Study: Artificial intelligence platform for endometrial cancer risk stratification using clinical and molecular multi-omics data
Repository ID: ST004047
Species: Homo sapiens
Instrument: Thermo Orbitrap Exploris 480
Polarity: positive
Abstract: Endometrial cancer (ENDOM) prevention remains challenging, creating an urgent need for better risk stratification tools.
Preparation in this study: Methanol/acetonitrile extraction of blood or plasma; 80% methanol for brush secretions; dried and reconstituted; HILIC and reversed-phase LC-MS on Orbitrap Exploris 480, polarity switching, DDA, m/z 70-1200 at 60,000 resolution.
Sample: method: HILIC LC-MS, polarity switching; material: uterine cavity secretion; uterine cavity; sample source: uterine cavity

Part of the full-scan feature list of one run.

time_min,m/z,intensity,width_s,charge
1.67,707.493,6.1e5,20,-
1.67,521.886,5.6e5,10,-
1.68,482.369,2.2e6,9,1
1.68,798.632,5.7e5,18,-
1.68,543.899,5.1e5,5,-
1.69,89.619,4.9e6,13,-
1.69,89.731,2.7e6,13,-
1.69,238.090,1.8e6,26,-
1.69,307.223,1.6e6,28,-
1.69,169.061,1.1e6,43,-
1.69,633.255,8.8e5,20,-
1.69,168.113,8.4e5,19,-
1.69,112.052,5.5e5,7,-
1.69,312.363,5.3e5,3,-
1.71,741.515,3.7e6,17,1
1.71,387.242,9.5e5,11,-
1.71,85.399,8.3e5,13,-
1.71,214.253,8.0e5,20,-
1.71,347.315,5.7e5,17,-
1.71,479.394,4.9e5,9,-
1.71,746.515,4.9e5,8,-
1.72,86.060,3.2e6,11,-
1.72,796.581,2.3e6,8,1
1.72,649.518,9.8e5,15,-
1.72,838.569,9.7e5,13,-
1.72,140.045,7.7e5,22,-
1.72,97.076,7.2e5,27,-
1.72,675.977,6.3e5,13,-
1.72,78.444,6.1e5,17,-
1.72,499.873,5.4e5,4,-
1.72,86.097,5.2e5,8,-
1.73,430.265,3.4e6,24,1
1.73,503.306,2.2e6,17,-
1.73,790.532,1.5e6,13,-
1.73,782.663,1.2e6,18,-
1.73,87.175,6.4e5,6,-
1.73,578.486,6.2e5,8,-
1.73,651.533,5.7e5,14,-
1.73,517.371,4.8e5,5,-
1.74,175.050,3.5e6,79,1
1.74,742.017,3.1e6,19,-
1.74,715.951,1.4e6,17,2
1.74,448.275,1.2e6,26,-
1.74,382.441,6.3e5,17,-
1.74,364.314,5.9e5,9,-
1.74,76.503,5.7e5,15,-
1.74,610.390,4.9e5,7,-
1.75,793.552,6.7e5,18,-
1.76,838.066,1.4e6,15,-
1.76,284.331,7.7e5,5,-
1.76,885.553,5.8e5,7,-
1.76,523.421,5.5e5,11,-
1.76,130.159,5.5e5,13,-
1.76,673.340,4.8e5,18,-
1.77,87.064,3.6e6,16,-
1.77,729.004,1.4e6,21,-
1.77,743.020,6.4e5,13,-
1.77,129.102,5.7e5,17,-
1.78,320.295,3.6e6,8,1
1.78,792.550,1.3e6,15,-
1.78,200.237,1.1e6,12,-
1.78,522.338,9.4e5,15,-
1.78,791.538,8.2e5,12,-
1.78,340.259,7.7e5,19,-
1.78,803.538,6.9e5,13,-
1.78,504.309,6.5e5,16,-
1.78,87.175,6.5e5,4,-
1.78,650.522,5.2e5,9,-
1.78,88.051,5.0e5,8,-
1.79,408.270,7.0e5,12,-
1.79,628.536,5.7e5,54,-
1.81,564.388,2.0e6,15,3
1.81,520.358,5.0e5,10,-
1.81,112.051,4.9e5,35,-
1.81,588.217,4.8e5,10,-
1.82,766.536,2.4e6,15,1
1.82,822.600,9.6e5,42,-
1.82,788.520,8.2e5,17,-
1.83,813.617,4.3e6,21,1
1.83,738.466,1.0e6,19,-
1.83,745.478,6.0e5,17,-
1.83,89.395,5.8e5,18,-
1.83,663.453,5.2e5,20,-
1.84,742.574,2.6e6,15,1
1.84,837.565,1.7e6,16,-
1.84,625.518,1.6e6,19,1
1.84,588.741,8.2e5,7,-
1.84,558.713,7.2e5,7,-
1.84,123.055,5.8e5,39,-
1.84,565.390,5.8e5,8,-
1.84,313.237,5.2e5,7,-
1.84,80.890,5.1e5,14,-
1.85,464.304,9.7e5,28,-
1.85,818.509,8.7e5,17,1
1.85,295.227,7.5e5,22,-
1.85,773.625,6.7e5,17,-
1.85,561.487,5.3e5,15,-
1.85,80.834,5.2e5,21,-
1.86,604.353,7.7e5,18,-
1.86,485.336,6.7e5,14,3
